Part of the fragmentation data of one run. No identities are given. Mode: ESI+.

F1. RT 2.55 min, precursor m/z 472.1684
# MZ  intensity
84.0794  51
122.0713  549
123.0776  56
167.0910  62
313.1301  80
372.1766  53
469.2278  51
470.1502  79
470.2198  66
472.1675  1000

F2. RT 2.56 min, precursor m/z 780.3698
# MZ  intensity
174.0578  122
220.1076  121
307.1098  140
324.1379  677
325.1392  89
350.1166  110
410.1856  479
411.1891  113
454.1755  1000
455.1776  268

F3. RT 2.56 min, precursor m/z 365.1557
# MZ  intensity
164.1066  43
174.0580  29
175.1167  114
183.0730  34
192.0994  29
261.1382  31
305.1530  89
306.1628  30
363.1623  825
365.1544  1000

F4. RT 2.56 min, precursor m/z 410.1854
# MZ  intensity
106.0658  149
174.0578  142
220.1085  212
233.0688  136
277.0938  153
307.1093  163
324.1376  769
350.1149  200
365.1478  1000
410.1862  674

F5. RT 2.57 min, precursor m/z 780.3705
# MZ  intensity
174.0581  123
220.1077  163
307.1108  158
324.1375  831
325.1404  133
350.1167  158
410.1860  467
411.1876  126
454.1755  1000
455.1784  253

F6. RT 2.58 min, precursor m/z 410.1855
# MZ  intensity
106.0629  179
174.0583  324
175.0856  133
220.1074  228
307.1117  272
324.1376  1000
325.1407  216
350.1163  222
365.1479  355
410.1859  896

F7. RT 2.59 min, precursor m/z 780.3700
# MZ  intensity
174.0579  120
220.1074  154
307.1111  185
324.1369  724
325.1413  153
350.1171  155
410.1853  477
411.1883  110
454.1752  1000
455.1782  225

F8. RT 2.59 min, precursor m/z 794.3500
# MZ  intensity
174.0577  115
191.0855  78
220.1078  130
307.1100  118
324.1375  646
350.1175  122
410.1848  417
411.1862  112
454.1750  1000
455.1781  279

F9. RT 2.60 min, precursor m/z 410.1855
# MZ  intensity
106.0634  142
174.0584  250
175.0857  116
191.0854  171
220.1084  173
307.1114  172
324.1382  1000
325.1399  154
350.1167  192
410.1847  821

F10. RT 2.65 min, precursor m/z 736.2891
# MZ  intensity
174.0578  90
191.0839  57
220.1081  69
307.1098  58
324.1366  406
325.1382  63
350.1146  77
410.1862  1000
411.1877  231
412.1829  55

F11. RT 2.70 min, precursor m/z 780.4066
# MZ  intensity
174.0578  59
191.0841  48
220.1067  70
307.1100  79
324.1373  367
325.1414  70
350.1177  89
410.1852  1000
411.1880  202
412.1843  59

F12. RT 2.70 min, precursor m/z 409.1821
# MZ  intensity
106.0643  75
174.0596  91
175.0839  68
191.0859  68
220.1046  59
307.1135  69
324.1367  395
350.1167  57
407.1883  451
409.1835  1000

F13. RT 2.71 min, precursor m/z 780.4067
# MZ  intensity
174.0574  53
191.0847  35
220.1074  66
307.1111  67
324.1377  385
325.1407  65
350.1179  79
410.1857  1000
411.1885  236
412.1853  61

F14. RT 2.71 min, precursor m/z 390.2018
# MZ  intensity
89.0589  447
133.0851  403
177.1115  224
205.0910  161
221.1388  43
324.1369  79
371.2274  1000
372.2312  244
373.2343  47
388.2541  161

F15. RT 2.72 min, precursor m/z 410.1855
# MZ  intensity
174.0588  103
175.0872  106
220.1077  106
307.1111  136
324.1373  477
350.1161  108
350.1866  103
407.1893  193
408.1919  1000
410.1863  540

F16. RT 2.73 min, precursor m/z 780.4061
# MZ  intensity
174.0586  68
191.0860  52
220.1073  83
307.1107  102
324.1385  423
325.1405  70
350.1172  96
410.1852  1000
411.1893  214
412.1850  67

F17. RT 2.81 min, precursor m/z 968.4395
# MZ  intensity
248.1387  59
276.1341  72
307.1116  56
324.1373  283
415.2537  63
466.2139  67
510.2005  60
554.1917  1000
555.1953  307
556.1936  84

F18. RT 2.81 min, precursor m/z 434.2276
# MZ  intensity
89.0589  376
133.0855  426
177.1114  216
221.1381  72
227.1039  316
327.2012  37
415.2536  1000
416.2565  223
417.2586  50
432.2805  308

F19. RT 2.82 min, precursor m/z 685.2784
# MZ  intensity
89.0591  193
133.0855  253
156.0118  117
177.1110  111
271.0315  106
415.2531  1000
416.2560  239
417.2586  40

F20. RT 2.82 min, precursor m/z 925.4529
# MZ  intensity
248.1390  80
276.1338  110
307.1103  95
324.1372  502
350.1169  94
438.2174  147
466.2115  151
510.2018  1000
511.2055  255
512.2056  86

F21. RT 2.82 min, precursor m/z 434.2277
# MZ  intensity
89.0589  302
133.0853  371
177.1116  203
221.1377  80
227.1039  261
371.2265  36
415.2537  1000
416.2573  254
417.2591  53
432.2800  318

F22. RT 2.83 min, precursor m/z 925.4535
# MZ  intensity
248.1384  78
276.1336  107
307.1110  102
324.1378  469
325.1399  80
438.2170  141
466.2115  153
510.2019  1000
511.2056  246
512.2011  78

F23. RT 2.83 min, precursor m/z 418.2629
# MZ  intensity
89.0590  899
90.0623  216
133.0855  1000
134.0887  405
177.1117  449
178.1153  284
221.1375  105
222.1411  104
415.2544  123
416.2572  947

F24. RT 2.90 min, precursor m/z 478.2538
# MZ  intensity
89.0588  475
133.0852  492
177.1115  224
221.1378  80
249.1172  318
415.2524  35
459.2799  1000
460.2829  213
461.2859  56
476.3066  531

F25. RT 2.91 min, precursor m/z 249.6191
# MZ  intensity
145.0163  215
161.0636  390
163.0273  268
183.0775  327
189.0430  313
196.0858  157
205.0909  574
207.0544  604
227.1041  1000
233.0703  390

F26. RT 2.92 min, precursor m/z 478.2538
# MZ  intensity
89.0589  350
133.0852  371
177.1113  226
221.1378  83
249.1168  263
265.1636  47
459.2796  1000
460.2832  250
461.2847  47
476.3065  559

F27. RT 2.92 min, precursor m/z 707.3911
# MZ  intensity
227.1032  36
249.1172  1000
250.1199  35
478.2550  111
478.7575  50

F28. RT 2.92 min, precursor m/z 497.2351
# MZ  intensity
437.2368  131
495.2418  1000
497.2362  384

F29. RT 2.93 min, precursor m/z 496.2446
# MZ  intensity
437.2360  592
438.2387  100
439.2366  24
496.2446  1000

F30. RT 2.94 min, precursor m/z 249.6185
# MZ  intensity
145.0204  218
161.0640  325
163.0268  181
174.0710  157
183.0763  327
189.0444  225
205.0909  405
207.0525  337
227.1042  1000
233.0688  395

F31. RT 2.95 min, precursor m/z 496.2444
# MZ  intensity
437.2353  587
438.2404  101
496.2442  1000

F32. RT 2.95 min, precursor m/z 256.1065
# MZ  intensity
139.0489  72
146.0396  56
147.0373  48
161.0630  78
183.0779  133
205.0934  187
207.0536  59
227.1022  82
251.0756  69
256.1061  1000

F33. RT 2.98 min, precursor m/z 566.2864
# MZ  intensity
89.0583  329
133.0847  390
134.0903  41
177.1107  142
221.1378  69
503.3075  1000
504.3095  322
505.3131  60
564.3579  51
566.2863  347

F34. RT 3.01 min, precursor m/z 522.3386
# MZ  intensity
89.0589  454
133.0853  479
177.1116  221
221.1371  82
271.1297  164
503.3063  1000
504.3101  243
505.3101  54
520.3328  910
522.3381  55

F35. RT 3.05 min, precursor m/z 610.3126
# MZ  intensity
89.0585  181
133.0850  173
177.1118  116
221.1368  38
265.1635  28
547.3309  540
548.3348  217
549.3364  32
608.3828  51
610.3134  1000

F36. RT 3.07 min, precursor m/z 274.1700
# MZ  intensity
80.0535  366
89.0591  941
90.0617  100
102.0668  300
124.0806  197
133.0851  1000
146.0938  111
155.0989  198
177.1120  360
221.1403  93

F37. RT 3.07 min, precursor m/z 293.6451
# MZ  intensity
145.0156  197
161.0642  251
163.0271  318
189.0445  240
207.0534  493
233.0694  347
249.1177  322
251.0798  340
271.1306  1000
277.0959  479

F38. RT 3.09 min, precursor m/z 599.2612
# MZ  intensity
133.0857  38
189.0406  22
207.0529  40
213.1232  136
233.0678  58
251.0803  39
277.0961  47
293.1451  36
497.2293  24
599.2595  1000

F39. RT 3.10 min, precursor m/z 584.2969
# MZ  intensity
525.2879  478
526.2924  120
527.2927  22
584.2975  1000

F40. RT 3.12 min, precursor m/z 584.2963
# MZ  intensity
525.2869  482
526.2909  120
527.2974  24
584.2969  1000

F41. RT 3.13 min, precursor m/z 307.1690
# MZ  intensity
89.0585  361
133.0857  204
136.0748  261
138.0902  428
144.0752  264
152.0701  146
164.0703  1000
166.0896  224
182.0801  307
307.1665  514

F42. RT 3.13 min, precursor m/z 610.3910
# MZ  intensity
89.0590  265
133.0853  280
177.1117  114
221.1376  41
315.1569  106
315.6576  39
591.3586  465
592.3626  137
608.3853  1000
610.3901  66

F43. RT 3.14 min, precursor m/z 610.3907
# MZ  intensity
89.0588  264
133.0852  284
177.1113  115
221.1369  31
315.1568  77
591.3588  476
592.3615  132
593.3649  31
608.3851  1000
610.3904  65

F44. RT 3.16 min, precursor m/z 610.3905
# MZ  intensity
89.0590  307
133.0856  322
177.1112  106
591.3577  458
592.3625  126
608.3854  1000
610.3890  65

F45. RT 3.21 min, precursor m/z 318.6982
# MZ  intensity
80.0538  165
89.0588  921
102.0669  227
124.0803  238
133.0853  1000
146.0935  128
155.0990  282
177.1116  444
199.1243  60
221.1377  91

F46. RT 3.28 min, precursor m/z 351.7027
# MZ  intensity
89.0590  1000
133.0853  587
144.0762  568
166.0904  562
177.1110  331
188.1033  357
207.1120  323
208.1189  112
209.1266  123
210.1171  111

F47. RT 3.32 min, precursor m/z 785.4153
# MZ  intensity
89.0583  12
133.0852  21
177.1113  6
723.4408  7
764.4408  15
765.4296  7
781.4616  36
782.4647  18
783.4693  7
785.4146  1000

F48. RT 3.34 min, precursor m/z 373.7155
# MZ  intensity
89.0590  1000
90.0623  69
133.0853  651
144.0766  533
166.0903  569
177.1123  268
188.1032  405
210.1167  206
221.1395  147
232.1294  97

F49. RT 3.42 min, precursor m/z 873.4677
# MZ  intensity
89.0589  12
133.0848  16
177.1114  9
852.4849  11
869.5131  46
870.5166  31
871.5198  8
873.4682  1000

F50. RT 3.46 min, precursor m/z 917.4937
# MZ  intensity
89.0588  18
133.0852  23
177.1116  6
896.5181  7
913.5428  63
914.5494  33
915.5529  10
917.4936  1000

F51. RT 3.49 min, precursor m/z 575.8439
# MZ  intensity
89.0591  1000
133.0856  986
177.1122  369
349.1813  192
393.2093  214
437.2358  291
481.2636  200
567.3324  452
567.8319  255
575.8448  188

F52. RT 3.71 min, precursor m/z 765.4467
# MZ  intensity
89.0590  891
133.0853  1000
177.1116  494
754.4273  420
754.9298  394
755.4329  169
762.4102  726
762.9312  979
763.4371  678
763.9395  327

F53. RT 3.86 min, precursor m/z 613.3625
# MZ  intensity
87.0426  140
89.0590  1000
133.0852  959
177.1117  463
221.1384  113
283.1759  87
327.2010  95
415.2516  109
459.2822  101
503.3052  94

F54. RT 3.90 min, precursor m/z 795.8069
# MZ  intensity
87.0426  158
89.0591  802
133.0854  1000
177.1114  567
221.1380  164
283.1751  213
327.2013  302
371.2277  281
415.2545  239
459.2800  210

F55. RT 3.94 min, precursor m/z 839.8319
# MZ  intensity
87.0427  164
89.0587  644
133.0854  1000
177.1118  508
221.1386  218
283.1746  141
327.2022  246
371.2269  257
415.2520  251
459.2785  195

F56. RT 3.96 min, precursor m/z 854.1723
# MZ  intensity
89.0590  833
133.0852  1000
177.1116  598
221.1380  155
327.2023  256
371.2271  291
415.2533  291
459.2784  268
503.3038  182
525.2888  159

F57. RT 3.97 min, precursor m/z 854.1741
# MZ  intensity
89.0589  649
133.0854  1000
177.1123  421
221.1377  169
283.1754  209
327.2016  260
371.2281  306
415.2537  233
459.2766  155
503.3040  146

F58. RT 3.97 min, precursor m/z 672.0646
# MZ  intensity
87.0425  213
89.0586  928
133.0851  1000
177.1114  537
221.1377  198
371.2283  100
437.2374  103
481.2629  88
525.2875  122
613.3359  95

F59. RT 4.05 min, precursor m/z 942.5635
# MZ  intensity
89.0591  664
133.0855  1000
177.1125  475
221.1380  237
327.2035  144
371.2247  155
415.2557  265
459.2780  171
481.2612  125
503.3103  143

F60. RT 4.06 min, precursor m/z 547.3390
# MZ  intensity
89.0582  82
133.0845  166
177.1119  47
396.2896  61
414.2985  159
458.2895  113
476.3018  1000
477.3047  289
484.2879  119
547.3393  720

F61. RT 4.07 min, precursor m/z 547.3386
# MZ  intensity
133.0862  80
396.2883  77
414.3004  206
458.2917  118
476.3007  1000
477.3026  275
478.3082  61
484.2828  106
545.3259  66
547.3411  897

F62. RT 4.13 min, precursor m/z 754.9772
# MZ  intensity
87.0422  41
89.0589  45
133.0845  87
217.9204  76
372.8210  1000
373.8248  66
628.9818  39
629.9640  131
630.9694  31
754.9785  655

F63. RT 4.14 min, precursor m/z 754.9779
# MZ  intensity
217.9215  37
372.8214  676
373.8251  42
628.9825  27
629.9634  127
630.9672  30
754.9779  1000

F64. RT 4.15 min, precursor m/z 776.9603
# MZ  intensity
89.0581  189
131.0717  86
133.0854  325
148.0027  605
177.1094  94
372.8216  214
657.3686  76
705.8851  350
706.8884  87
776.9597  1000

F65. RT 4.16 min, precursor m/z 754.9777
# MZ  intensity
133.0854  23
187.0741  28
217.9216  30
372.8214  717
373.8247  59
628.9809  38
629.9614  120
630.9665  29
754.9781  1000

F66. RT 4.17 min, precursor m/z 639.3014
# MZ  intensity
89.0584  225
133.0856  369
177.1111  210
301.1545  545
328.1418  161
329.1500  110
429.1652  354
431.1810  208
516.2380  110
639.3024  1000

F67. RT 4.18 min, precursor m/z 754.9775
# MZ  intensity
133.0846  49
217.9200  93
372.8206  1000
373.8229  118
508.2465  68
628.9744  52
629.9590  130
752.4146  34
754.9764  768

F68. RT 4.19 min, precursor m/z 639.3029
# MZ  intensity
133.0871  117
177.1111  104
301.1542  611
302.1573  133
329.1471  117
429.1654  388
430.1686  113
431.1817  165
516.2291  118
639.3013  1000

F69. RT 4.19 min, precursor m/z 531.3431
# MZ  intensity
89.0585  84
124.0810  80
133.0850  119
177.1112  45
396.2919  39
414.2986  54
442.2924  66
460.3056  1000
461.3091  249
531.3439  299

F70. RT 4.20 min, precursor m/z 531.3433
# MZ  intensity
89.0591  36
133.0857  58
177.1116  40
414.3015  45
442.2937  79
460.3060  1000
461.3085  314
462.3123  33
531.3425  503

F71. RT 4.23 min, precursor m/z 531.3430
# MZ  intensity
414.3006  43
442.2950  70
460.3056  1000
461.3090  281
462.3129  56
531.3423  465

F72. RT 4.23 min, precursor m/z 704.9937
# MZ  intensity
89.0587  266
133.0845  141
177.1135  98
187.0788  79
216.1024  84
217.9207  81
372.8215  1000
373.8209  96
633.9290  59
704.9958  633

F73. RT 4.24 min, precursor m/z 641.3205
# MZ  intensity
180.1015  1000
208.0968  354
216.1011  280
301.1568  399
303.1719  653
308.1124  625
398.2059  413
429.1678  447
639.2990  433
641.3162  752

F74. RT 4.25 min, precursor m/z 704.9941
# MZ  intensity
89.0582  89
100.1112  245
133.0842  93
177.1117  65
187.0731  77
244.0974  75
372.8203  1000
373.8230  90
702.0424  150
704.9922  502

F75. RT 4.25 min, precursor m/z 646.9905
# MZ  intensity
89.0570  193
133.0854  93
180.1028  288
181.1016  152
372.8219  1000
373.8244  96
575.9124  114
643.3340  127
644.3173  129
646.9911  493

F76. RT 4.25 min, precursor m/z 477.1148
# MZ  intensity
102.0666  107
124.0821  89
176.0359  135
249.0585  73
259.0418  73
273.0579  985
274.0625  96
275.0528  194
317.1500  172
477.1142  1000

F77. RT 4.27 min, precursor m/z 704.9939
# MZ  intensity
89.0582  87
100.1129  38
133.0868  54
244.0945  52
372.8212  1000
373.8229  75
633.9257  42
702.0513  43
703.4446  48
704.9960  536

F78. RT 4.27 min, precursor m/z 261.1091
# MZ  intensity
131.0560  26
139.1091  29
159.1004  24
164.1504  30
179.1157  26
197.1199  37
219.0853  31
242.1494  31
243.1535  22
261.1105  1000

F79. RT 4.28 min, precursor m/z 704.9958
# MZ  intensity
89.0588  64
123.0783  46
133.0821  48
187.0748  54
297.1545  51
372.8218  1000
373.8226  90
633.9167  58
702.0420  41
704.9960  458

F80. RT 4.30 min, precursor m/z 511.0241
# MZ  intensity
89.0594  126
133.0872  66
246.9242  763
247.9291  74
290.9525  1000
291.9547  74
301.1537  82
508.3102  63
509.2451  68
509.3426  228

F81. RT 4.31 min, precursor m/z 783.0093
# MZ  intensity
100.1112  293
101.1152  22
372.8208  25
398.8351  21
657.0083  45
657.9964  245
658.9990  68
660.0001  9
783.0089  1000

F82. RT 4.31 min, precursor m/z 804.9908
# MZ  intensity
100.1111  774
101.1115  33
133.0856  51
221.1383  24
785.0048  41
802.3508  283
803.3550  136
804.9917  1000

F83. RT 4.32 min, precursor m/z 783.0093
# MZ  intensity
100.1111  285
101.1144  13
372.8221  20
398.8385  21
657.0096  44
657.9954  247
658.9982  62
659.9993  12
783.0093  1000

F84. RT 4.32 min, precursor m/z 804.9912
# MZ  intensity
87.0472  27
100.1114  877
101.1129  50
133.0868  29
556.3354  28
784.0182  69
785.0280  27
802.3605  166
803.3577  83
804.9910  1000

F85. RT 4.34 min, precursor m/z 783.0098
# MZ  intensity
100.1115  270
101.1136  21
372.8220  20
398.8375  18
657.0104  53
657.9951  211
658.9967  54
660.0045  11
783.0097  1000

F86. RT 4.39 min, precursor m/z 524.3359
# MZ  intensity
133.0860  15
215.1129  16
246.9246  169
247.9289  30
398.2032  38
506.3233  16
522.0769  178
522.2817  29
522.3300  18
524.3358  1000

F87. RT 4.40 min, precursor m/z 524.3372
# MZ  intensity
187.0741  18
246.9246  167
247.9294  13
301.1504  14
398.2097  54
478.3300  13
500.7540  16
506.3285  25
522.0763  137
524.3368  1000

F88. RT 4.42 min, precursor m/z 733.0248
# MZ  intensity
100.1112  1000
123.0836  55
177.1098  76
281.1038  56
301.1516  56
357.2818  65
398.8338  76
730.3741  110
731.3930  60
733.0255  967

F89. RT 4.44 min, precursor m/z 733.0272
# MZ  intensity
100.1111  577
101.1145  65
133.0848  36
372.8190  64
398.8458  35
468.2137  68
730.3839  56
731.3920  53
731.4251  36
733.0258  1000

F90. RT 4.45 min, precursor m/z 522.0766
# MZ  intensity
89.0589  55
133.0857  63
187.0760  60
246.9260  849
247.9261  102
287.1413  77
398.2051  117
519.2183  70
519.3665  43
522.0755  1000

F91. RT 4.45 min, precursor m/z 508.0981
# MZ  intensity
133.0857  236
139.1107  218
177.1111  257
246.9204  215
388.2816  490
413.3209  203
419.0117  345
506.3301  413
506.3595  389
508.0931  1000

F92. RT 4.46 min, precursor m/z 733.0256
# MZ  intensity
100.1112  682
101.1144  81
464.2163  48
468.2186  86
470.2918  40
589.3032  45
593.2940  46
730.3884  130
731.3840  58
733.0258  1000

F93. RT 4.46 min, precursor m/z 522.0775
# MZ  intensity
184.0765  36
246.9248  875
247.9274  101
272.9411  51
287.1418  34
317.9978  28
450.9989  41
519.2303  30
520.3259  31
522.0756  1000

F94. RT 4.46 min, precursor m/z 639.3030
# MZ  intensity
89.0587  136
301.1562  660
328.1400  156
329.1460  127
413.1727  152
429.1662  507
431.1817  250
516.2332  268
517.2377  149
639.3041  1000

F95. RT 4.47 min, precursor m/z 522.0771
# MZ  intensity
133.0846  43
177.1100  33
184.0780  58
187.0762  43
246.9252  827
247.9284  47
272.9390  54
340.2076  36
398.2086  40
522.0767  1000

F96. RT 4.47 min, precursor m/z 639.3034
# MZ  intensity
301.1547  558
302.1575  130
328.1440  108
329.1487  146
401.1723  109
429.1651  614
430.1663  134
431.1795  412
516.2344  278
639.3037  1000

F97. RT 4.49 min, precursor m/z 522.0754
# MZ  intensity
156.0793  98
183.0918  273
184.0751  1000
185.0776  168
246.9244  374
333.1249  117
342.1839  247
519.2269  411
520.2291  103
522.0776  708

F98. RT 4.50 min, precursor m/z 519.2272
# MZ  intensity
130.0850  44
156.0798  104
183.0916  270
184.0751  1000
185.0784  96
246.9252  94
333.1263  92
342.1819  230
343.1852  81
519.2274  449

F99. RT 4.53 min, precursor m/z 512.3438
# MZ  intensity
122.0708  158
131.0704  1000
132.0715  115
203.1265  403
204.1324  87
388.2854  129
397.3093  80
495.2768  104
509.3455  460
510.3523  379

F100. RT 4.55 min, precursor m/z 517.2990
# MZ  intensity
124.0843  26
130.0854  19
160.0257  26
184.0729  68
239.0280  19
252.1897  19
459.2969  91
461.2830  30
515.2952  20
517.2986  1000

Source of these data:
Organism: Homo sapiens
Acquired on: maXis impact HD
Method: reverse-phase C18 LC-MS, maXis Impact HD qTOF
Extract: 90% ethanol-water
Material: stool (fecal swab)
Data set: American Gut Phase 1 - Metabolomics
Tags: human, stool, fecal, metabolome
MassIVE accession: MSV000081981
